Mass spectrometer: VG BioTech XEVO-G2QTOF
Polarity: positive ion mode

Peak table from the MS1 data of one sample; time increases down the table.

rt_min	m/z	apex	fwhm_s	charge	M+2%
12.72	171.150	5.3e2	2	-	-
12.72	335.201	4.2e2	2	-	-
12.72	351.192	4.6e2	2	-	-
12.73	367.182	4.3e2	1	-	-
12.73	245.114	7.0e2	2	-	-
12.73	70.065	4.0e2	2	-	-
12.73	146.978	5.2e2	1	-	-
12.73	124.086	9.2e2	6	-	-
12.73	184.130	5.1e2	1	-	-
12.73	158.119	4.8e2	1	-	-
12.74	146.980	6.4e2	3	-	-
12.74	335.194	4.3e2	1	-	-
12.74	184.134	4.4e2	3	-	-
12.75	289.144	4.6e2	2	-	-
12.75	234.963	6.1e2	2	-	-
12.75	525.221	6.2e2	2	-	-
12.76	245.115	6.3e2	1	-	-
12.77	158.118	1.1e3	1	1	-
12.77	152.036	8.2e2	1	-	-
12.77	441.118	5.6e2	1	-	-
12.77	243.884	4.9e2	0	-	-
12.77	411.089	4.6e2	1	-	-
12.77	947.504	4.5e2	1	-	-
12.77	142.086	1.2e3	1	-	-
12.77	226.012	1.0e3	1	-	-
12.77	125.972	8.8e2	1	-	-
12.77	392.040	8.5e2	1	-	-
12.77	438.045	7.9e2	1	-	-
12.77	110.008	7.8e2	1	-	-
12.77	959.568	7.8e2	1	1	23
12.77	99.968	7.5e2	0	-	-
12.77	752.509	7.2e2	1	-	-
12.77	382.926	7.1e2	1	-	-
12.77	225.196	5.6e2	1	-	-
12.77	977.571	5.5e2	1	1	-
12.77	953.556	5.5e2	0	1	-
12.77	795.178	4.8e2	1	-	-
12.77	455.128	4.7e2	1	-	-
12.77	955.611	4.1e2	1	-	-
12.78	138.054	6.0e2	1	-	-
12.78	425.157	5.7e2	1	-	-
12.78	153.034	5.6e2	2	-	-
12.78	393.057	4.9e2	1	-	-
12.78	158.081	4.2e2	1	-	-
12.78	118.087	4.1e2	1	-	-
12.78	116.070	4.4e2	2	-	-
12.78	455.113	4.0e2	1	-	-
12.78	203.563	6.9e2	1	-	-
12.78	341.899	4.3e2	1	-	-
12.78	127.039	1.0e3	1	-	-
12.78	613.486	7.9e2	2	-	-
12.78	145.049	7.5e2	1	-	-
12.78	221.994	4.3e2	1	-	-
12.78	160.024	6.6e2	1	-	-
12.78	221.535	6.5e2	1	-	-
12.78	137.964	6.1e2	3	-	-
12.78	449.104	5.3e2	1	-	-
12.78	179.995	4.7e2	1	-	-
12.78	85.029	4.6e2	1	-	-
12.79	225.197	8.4e2	1	-	-
12.79	236.990	8.0e2	1	-	-
12.79	399.042	7.7e2	1	-	-
12.79	278.015	5.5e2	1	-	-
12.79	282.999	4.9e2	1	-	-
12.79	218.978	4.4e2	1	-	-
12.79	498.757	4.3e2	2	-	-
12.79	238.988	4.0e2	1	-	-
12.79	302.898	1.1e3	2	-	-
12.79	147.076	8.8e2	2	-	-
12.79	109.521	6.6e2	3	-	-
12.79	191.021	5.4e2	1	-	-
12.79	241.049	4.7e2	1	-	-
12.79	279.004	4.6e2	1	-	-
12.79	304.894	4.4e2	1	-	-
12.79	176.970	4.3e2	2	-	-
12.79	148.060	1.1e3	2	-	-
12.79	313.907	9.1e2	2	-	-
12.79	113.101	8.2e2	3	-	-
12.79	447.047	7.8e2	1	-	-
12.79	332.917	4.1e2	1	-	-
12.79	200.025	9.7e2	1	-	-
12.79	343.926	7.0e2	2	-	-
12.79	113.518	4.6e2	1	-	-
12.79	136.061	4.2e2	2	-	-
12.79	293.886	1.1e3	1	-	-
12.79	114.016	8.5e2	2	-	-
12.79	180.006	6.3e2	2	-	-
12.79	659.367	6.0e2	2	-	-
12.79	91.005	5.9e2	1	-	-
12.80	291.890	1.1e3	1	-	-
12.80	154.967	9.0e2	1	-	-
12.80	190.978	5.8e2	1	-	-
12.80	181.988	1.1e3	1	-	-
12.80	91.007	7.5e2	2	-	-
12.80	144.986	6.4e2	1	-	-
12.80	153.958	6.0e2	3	-	-
12.80	99.969	5.6e2	2	-	-
12.80	89.008	4.9e2	1	-	-
12.80	465.175	4.0e2	1	-	-
12.80	132.530	8.8e2	2	-	-
12.80	92.502	8.4e2	1	-	-
12.80	284.911	6.4e2	1	-	-
12.80	167.013	1.0e3	2	-	-
12.80	141.958	8.3e2	2	-	-
12.80	169.978	5.2e2	3	-	-
12.80	203.970	5.0e2	1	-	-
12.80	231.975	4.9e2	2	-	-
12.81	99.512	7.9e2	2	-	-
12.81	201.976	9.7e2	2	-	-
12.81	125.986	6.7e2	2	-	-
12.81	176.954	5.4e2	3	-	-
12.81	92.504	4.7e2	2	-	-
12.81	313.912	4.5e2	1	-	-
12.81	251.137	4.1e2	1	-	-
12.81	102.034	8.9e2	1	-	-
12.81	180.003	5.3e2	1	-	-
12.81	117.960	5.0e2	2	-	-
12.81	174.957	8.5e2	2	-	-
12.81	154.965	8.4e2	2	1	-
12.81	102.033	7.9e2	2	-	-
12.81	284.911	6.8e2	1	-	-
12.81	158.001	4.4e2	1	-	-
12.81	154.992	4.6e2	1	-	-
12.82	126.974	4.4e2	3	-	-
12.83	256.916	7.6e2	5	-	-
12.86	169.976	7.1e2	2	-	-
12.86	165.982	6.9e2	2	-	-
12.87	89.507	4.4e2	1	-	-
12.87	140.950	4.6e2	1	-	-
12.88	149.987	9.0e2	3	-	-
12.88	165.984	8.5e2	1	-	-
12.88	158.001	5.6e2	1	-	-
12.88	167.998	9.2e2	3	-	-
12.88	154.990	7.7e2	4	-	-
12.89	174.955	1.0e3	1	-	-
12.89	172.956	9.2e2	1	-	-
12.89	176.953	4.3e2	1	-	-
12.89	167.998	7.2e2	4	-	-
12.91	256.917	1.0e3	3	-	-
12.91	160.983	4.1e2	2	-	-
12.91	284.911	5.5e2	3	-	-
12.92	354.842	4.9e2	2	-	-
12.92	249.909	4.6e2	3	-	-
12.92	258.887	4.9e2	3	-	-
12.93	253.908	4.5e2	2	-	-
12.93	165.983	9.7e2	6	-	-
12.93	149.988	5.5e2	2	-	-
12.93	254.916	1.2e3	3	-	-
12.93	341.811	4.6e2	2	-	-
12.94	242.884	4.9e2	2	-	-
12.94	258.914	4.2e2	1	-	-
12.94	169.965	4.5e2	0	-	-
12.94	243.884	4.4e2	2	-	-
12.95	149.991	4.2e2	1	-	-
12.95	139.988	6.3e2	6	-	-
12.96	113.017	4.1e2	1	-	-
12.96	169.977	1.1e3	4	-	-
12.96	184.985	1.1e3	13	-	-
12.96	144.982	5.6e2	2	1	44
12.96	242.886	4.3e2	3	-	-
12.96	110.521	7.2e2	5	-	-
12.96	158.002	5.0e2	4	-	-
12.97	169.963	6.3e2	1	-	-
12.98	223.990	6.1e2	2	-	-
13.01	199.989	5.0e2	3	-	-
13.01	111.521	4.2e2	4	-	-
13.01	186.981	5.3e2	5	-	-
13.02	183.985	4.6e2	1	-	-
13.03	159.966	4.8e2	2	-	-
13.03	139.963	4.6e2	3	-	-
13.03	98.512	5.4e2	10	-	-
13.04	186.976	4.3e2	1	-	-
13.05	169.965	8.0e2	3	1	-
13.05	199.987	5.9e2	3	-	-
13.05	159.963	5.2e2	1	-	-
13.06	202.952	7.2e2	5	-	-
13.06	183.987	4.2e2	2	-	-
13.06	147.970	4.1e2	1	-	-
13.07	241.882	4.6e2	1	-	-
13.07	156.966	5.8e2	2	-	-
13.07	96.960	4.7e2	2	-	-
13.07	182.962	5.2e2	4	-	-
13.07	199.983	4.1e2	1	-	-
13.08	143.958	5.0e2	4	-	-
13.08	142.962	4.0e2	3	-	-
13.09	154.966	7.5e2	7	-	-
13.10	126.972	6.0e2	2	-	-
13.11	156.965	4.9e2	1	-	-
13.12	199.987	8.4e2	5	-	-
13.13	159.965	6.4e2	1	-	-
13.13	241.885	4.1e2	2	-	-
13.13	159.963	7.0e2	1	-	-
13.13	182.964	4.9e2	1	-	-
13.13	112.018	5.4e2	5	-	-
13.13	202.952	5.3e2	1	-	-
13.14	169.965	4.6e2	3	-	-
13.15	159.963	6.6e2	3	-	-
13.15	112.016	5.9e2	1	-	-
13.15	182.961	5.2e2	5	-	-
13.17	156.966	4.9e2	5	-	-
13.17	159.967	5.8e2	1	-	-
13.18	202.948	5.3e2	1	-	-
13.19	199.988	5.5e2	1	1	-
13.19	156.968	5.2e2	1	-	-
13.19	96.960	4.9e2	3	-	-
13.21	169.975	9.0e2	0	-	-
13.22	97.968	4.7e2	4	-	-
13.23	154.966	5.0e2	4	-	-
13.25	111.020	7.1e2	1	-	-
13.25	184.985	7.1e2	9	-	-
13.25	97.970	4.0e2	1	-	-
13.25	159.966	6.8e2	4	-	-
13.25	258.884	5.9e2	2	-	-
13.26	97.967	4.9e2	1	-	-
13.26	145.929	4.1e2	3	-	-
13.26	202.951	4.2e2	4	-	-
13.27	143.959	5.7e2	6	-	-
13.27	184.983	5.4e2	1	-	-
13.28	202.951	4.3e2	3	-	-
13.29	159.966	5.6e2	1	-	-
13.29	96.962	4.4e2	2	-	-
13.30	199.989	4.1e2	2	1	-
13.31	142.961	5.5e2	5	-	-
13.31	258.884	4.9e2	1	-	-
13.32	159.965	8.8e2	5	-	-
13.32	156.966	5.7e2	8	-	-
13.32	89.506	5.5e2	1	-	-
13.35	171.996	4.9e2	1	-	-
13.36	156.965	4.6e2	7	-	-
13.36	184.985	7.0e2	8	-	-
13.36	182.963	4.6e2	2	-	-
13.36	135.945	5.8e2	5	-	-
13.37	154.966	4.2e2	1	-	-
13.37	171.992	5.9e2	2	-	-
13.38	182.961	4.2e2	4	-	-
13.40	171.995	4.7e2	2	-	-
13.41	169.976	4.4e2	1	-	-
13.42	171.991	4.5e2	1	-	-
13.42	139.963	6.9e2	4	-	-
13.45	142.961	5.2e2	4	-	-
13.45	117.935	4.6e2	3	-	-
13.46	143.959	7.0e2	4	-	-
13.47	156.967	4.4e2	2	-	-
13.49	184.984	4.6e2	1	-	-
13.52	184.986	4.9e2	1	-	-
13.54	145.929	5.5e2	5	-	-
13.54	184.983	5.3e2	3	-	-
13.54	143.956	4.7e2	0	-	-
13.56	139.962	5.4e2	1	-	-
13.56	143.959	6.6e2	6	-	-
13.58	136.952	4.3e2	1	-	-
13.58	117.934	4.8e2	3	-	-
13.59	163.936	5.9e2	1	-	-
13.59	128.952	8.4e2	1	-	-
13.59	139.963	6.7e2	3	1	-
13.63	184.985	5.3e2	2	-	-
13.66	159.968	9.2e2	29	-	-
13.67	136.952	5.3e2	5	-	-
13.67	97.968	6.1e2	4	-	-
13.68	182.986	8.9e2	2	-	-
13.68	142.960	6.3e2	4	-	-
13.71	186.956	1.0e3	7	1	-
13.71	145.928	4.7e2	1	-	-
13.75	143.958	7.2e2	4	-	-
13.75	146.937	6.2e2	4	-	-
13.76	182.984	1.1e3	10	-	-
13.77	128.953	5.9e2	1	-	-
13.78	142.961	6.4e2	2	-	-
13.79	145.933	4.7e2	1	-	-
13.82	142.960	6.7e2	3	-	-
13.82	145.930	4.6e2	3	-	-
13.83	107.951	4.4e2	2	-	-
13.86	136.952	6.2e2	5	-	-
13.86	145.928	4.3e2	3	-	-
13.87	117.934	5.6e2	2	-	-
13.87	97.968	5.1e2	1	-	-
13.89	145.928	4.3e2	1	-	-
13.89	136.949	4.7e2	1	-	-
13.91	142.960	6.0e2	3	-	-
13.91	146.937	6.0e2	4	-	-
13.92	139.963	6.3e2	7	-	-
13.93	142.963	4.1e2	2	-	-
13.94	145.932	4.4e2	1	-	-
13.94	136.952	6.4e2	3	-	-
13.95	97.966	4.4e2	3	-	-
13.95	164.947	4.1e2	8	-	-
13.97	136.955	4.7e2	1	-	-
13.99	163.937	4.9e2	1	-	-
14.00	182.984	8.2e2	3	-	-
14.01	145.929	4.0e2	3	-	-
14.01	139.963	4.5e2	5	-	-
14.02	186.950	4.2e2	2	-	-
14.02	97.968	4.4e2	6	-	-
14.04	164.949	4.3e2	2	-	-
14.04	142.957	4.0e2	2	-	-
14.05	163.941	8.8e2	5	-	-
14.06	145.928	4.1e2	1	-	-
14.07	136.952	5.6e2	1	-	-
14.07	142.959	5.6e2	3	-	-
14.08	97.969	5.6e2	2	-	-
14.08	143.957	4.9e2	1	-	-
14.08	163.939	7.1e2	3	-	-
14.09	182.987	1.0e3	1	-	-
14.11	107.950	4.5e2	1	-	-
14.12	117.934	6.2e2	2	-	-
14.12	107.952	4.5e2	3	-	-
14.13	143.959	6.0e2	3	-	-
14.13	146.935	4.0e2	1	1	-
14.13	142.961	4.9e2	1	-	-
14.14	146.937	5.1e2	2	-	-
14.14	163.938	5.9e2	1	-	-
14.15	159.967	8.8e2	3	-	-
14.18	145.930	4.5e2	1	-	-
14.18	182.985	7.4e2	4	1	-
14.20	186.956	1.3e3	6	1	-
14.20	136.952	4.9e2	2	-	-
14.22	142.959	4.1e2	1	-	-
14.23	107.950	4.8e2	5	-	-
14.24	159.970	5.9e2	2	-	-
14.25	142.962	4.0e2	2	-	-
14.27	159.967	6.8e2	4	-	-
14.27	146.934	4.6e2	1	-	-
14.27	143.959	5.1e2	7	-	-
14.29	163.940	8.5e2	10	-	-
14.29	128.950	9.5e2	12	1	-
14.31	159.964	5.3e2	2	-	-
14.31	159.971	5.5e2	2	-	-
14.31	146.937	4.3e2	5	-	-
14.32	182.985	6.3e2	7	1	-
14.32	163.940	8.7e2	4	-	-
14.33	159.967	5.0e2	2	-	-
14.33	145.930	4.9e2	2	-	-
14.33	117.931	4.0e2	1	-	-
14.36	107.951	5.2e2	2	-	-
14.36	159.966	5.3e2	2	-	-
14.38	159.963	5.2e2	2	-	-
14.39	117.935	7.2e2	2	-	-
14.40	163.939	8.8e2	4	-	-
14.41	159.967	5.5e2	4	-	-
14.41	184.984	4.4e2	1	-	-
14.41	136.952	4.1e2	3	-	-
14.47	113.960	7.2e2	1	-	-
14.49	159.965	4.4e2	1	-	-
14.49	143.957	4.2e2	2	-	-
14.51	145.930	4.2e2	5	-	-
14.52	159.967	6.9e2	3	-	-
14.52	159.964	5.3e2	2	-	-
14.53	182.983	5.5e2	3	-	-
14.57	142.960	4.8e2	1	-	-
14.57	163.940	8.4e2	2	-	-
14.58	182.985	5.8e2	4	-	-
14.59	113.965	5.2e2	1	-	-
14.61	184.985	4.8e2	1	-	-
14.62	163.942	6.1e2	1	-	-
14.64	97.969	4.3e2	1	-	-
14.65	113.961	5.1e2	1	-	-
14.65	159.970	4.0e2	0	-	-
14.66	186.956	1.0e3	8	-	-
14.69	159.967	5.4e2	2	-	-
14.71	159.968	4.8e2	1	-	-
14.72	163.937	4.4e2	1	-	-
14.73	113.965	5.4e2	1	-	-
14.75	117.934	5.8e2	2	-	-
14.75	186.958	8.7e2	1	-	-
14.76	145.929	4.4e2	2	-	-
14.76	182.983	4.6e2	4	-	-
14.78	117.937	4.8e2	0	-	-
14.78	145.929	4.2e2	5	-	-
14.80	159.969	5.3e2	2	-	-
14.82	143.959	5.9e2	4	-	-
14.87	159.968	5.4e2	3	-	-
14.87	143.960	4.1e2	1	-	-
14.87	186.956	1.2e3	11	-	-
14.89	163.942	4.4e2	1	-	-
14.89	159.964	5.3e2	1	-	-
14.90	182.985	5.2e2	4	-	-
14.91	159.969	4.7e2	1	-	-
14.92	186.953	9.0e2	1	-	-
14.92	118.941	9.6e2	1	-	-
14.92	145.928	5.2e2	1	-	-
14.93	143.958	4.5e2	2	-	-
14.95	163.943	5.6e2	2	1	-
14.99	159.971	4.2e2	1	-	-
14.99	163.943	5.0e2	1	-	-
